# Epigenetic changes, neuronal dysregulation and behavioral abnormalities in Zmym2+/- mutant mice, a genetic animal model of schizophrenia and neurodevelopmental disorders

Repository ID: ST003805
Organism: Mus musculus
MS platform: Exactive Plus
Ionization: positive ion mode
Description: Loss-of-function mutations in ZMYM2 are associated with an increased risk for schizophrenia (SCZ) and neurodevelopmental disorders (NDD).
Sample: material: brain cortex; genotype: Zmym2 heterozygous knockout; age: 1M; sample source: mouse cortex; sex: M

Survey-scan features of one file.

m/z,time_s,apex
464.431,406,1.0e5
508.458,406,1.0e5
843.647,406,8.4e4
385.346,407,1.8e5
420.404,407,1.1e5
376.378,408,8.6e4
359.352,408,7.2e4
416.373,410,1.7e5
580.434,410,1.6e5
385.331,411,2.1e5
489.313,411,1.7e5
409.368,412,1.0e5
652.437,415,3.1e5
512.504,415,6.5e5
399.362,415,1.5e5
416.389,415,9.1e4
635.489,416,1.1e5
455.313,417,4.4e5
635.991,417,9.0e4
464.373,418,1.8e5
423.345,418,1.4e5
434.335,419,2.7e5
399.347,420,4.7e5
425.399,420,1.0e5
381.336,420,7.5e4
467.410,420,2.7e5
449.399,420,9.0e4
498.451,420,1.5e5
493.350,420,1.3e5
488.395,421,2.7e5
489.392,421,1.2e5
367.336,421,2.5e5
539.467,422,9.6e4
236.059,422,7.7e4
458.421,423,2.1e5
236.062,423,7.2e4
236.084,423,7.4e4
383.331,427,5.5e5
384.356,427,7.5e4
437.360,427,4.3e5
405.313,427,1.2e5
405.334,428,9.5e4
664.510,428,1.4e5
383.351,428,2.9e5
395.351,428,9.1e4
362.339,429,2.1e5
340.357,429,7.2e5
400.378,429,1.3e5
371.399,429,9.1e4
955.570,429,7.9e4
934.640,430,1.4e5
939.596,430,1.1e5
479.371,434,1.3e5
243.942,434,7.8e4
463.376,435,2.4e5
503.301,435,1.8e5
367.336,435,1.3e5
389.358,435,8.7e4
498.346,435,1.6e5
397.415,435,1.5e5
388.355,435,3.2e5
439.355,435,1.5e5
426.393,436,8.5e4
407.329,437,1.3e5
385.346,437,4.6e5
446.420,438,7.1e4
650.443,438,8.0e4
432.405,439,2.4e5
415.378,439,2.4e5
453.334,439,1.1e5
694.032,440,8.3e4
503.407,440,7.1e4
693.531,441,1.0e5
479.392,442,1.0e5
485.303,443,9.1e4
505.402,443,7.9e4
478.389,443,3.2e5
467.292,443,1.0e5
270.977,444,1.0e5
445.310,444,1.0e5
450.157,445,1.8e5
494.565,446,9.2e4
541.538,447,2.1e5
540.535,448,5.1e5
702.213,448,2.1e5
288.922,448,1.0e5
477.391,448,1.8e5
461.362,448,1.6e5
435.345,448,1.5e5
596.525,448,1.4e5
547.434,448,1.1e5
792.573,448,1.0e5
414.394,448,9.3e4
589.481,448,7.3e4
359.315,449,5.5e5
472.436,449,4.3e5
341.305,449,3.4e5
399.347,449,3.0e5
397.367,449,2.5e5
556.493,449,2.3e5
441.394,449,2.3e5
598.504,449,2.1e5
455.409,449,1.8e5
584.489,449,1.8e5
654.566,449,1.7e5
355.320,449,1.4e5
668.546,449,1.4e5
610.540,449,1.4e5
584.524,449,1.3e5
696.577,449,1.3e5
710.592,449,1.2e5
626.499,449,1.2e5
624.555,449,1.1e5
836.543,449,1.0e5
638.535,449,9.9e4
798.564,449,9.6e4
670.561,449,9.3e4
435.383,449,9.2e4
656.545,449,9.1e4
540.498,449,9.0e4
549.450,449,8.9e4
381.336,449,8.8e4
575.465,449,8.8e4
549.487,449,8.6e4
546.436,449,8.4e4
738.624,449,8.1e4
595.493,449,8.0e4
518.405,449,7.8e4
814.559,449,7.7e4
344.227,449,7.6e4
712.571,449,7.3e4
752.603,449,7.3e4
694.598,449,7.2e4
391.356,449,7.2e4
553.482,449,2.7e5
525.451,449,2.4e5
425.362,449,2.3e5
439.378,449,2.0e5
481.425,449,2.0e5
626.535,449,2.0e5
467.409,449,1.8e5
453.394,449,1.8e5
528.462,449,1.7e5
437.399,449,1.6e5
514.447,449,1.6e5
497.420,449,1.6e5
483.404,449,1.5e5
570.474,449,1.5e5
654.530,449,1.5e5
682.562,449,1.3e5
455.373,449,1.3e5
521.456,449,1.2e5
472.400,449,1.2e5
419.387,449,1.2e5
612.483,449,1.2e5
640.515,449,1.2e5
427.342,449,1.1e5
507.441,449,1.1e5
479.409,449,1.1e5
598.468,449,1.1e5
565.482,449,1.0e5
314.277,449,1.0e5
652.551,449,1.0e5
493.425,449,1.0e5
439.414,449,9.8e4
444.368,449,9.8e4
399.310,449,9.8e4
571.512,449,9.4e4
379.320,449,9.3e4
535.472,449,9.3e4
540.426,449,9.2e4
449.398,449,8.9e4
609.508,449,8.8e4
341.128,449,7.4e4
557.460,449,7.3e4
740.602,449,7.2e4
572.488,449,7.1e4
385.331,449,2.1e5
542.442,449,1.4e5
486.415,449,1.4e5
509.420,449,1.1e5
543.481,449,1.1e5
407.351,449,1.0e5
486.379,449,8.5e4
339.289,449,7.7e4
535.435,449,7.5e4
467.372,449,7.5e4
567.498,449,2.0e5
388.342,449,1.3e5
524.576,449,1.1e5
395.352,449,8.9e4
491.446,449,8.3e4
285.257,449,7.7e4
726.587,449,7.6e4
416.337,449,7.6e4
608.465,450,6.7e5
441.357,450,1.2e5
327.289,450,1.1e5
537.487,450,1.1e5
454.354,450,1.0e5
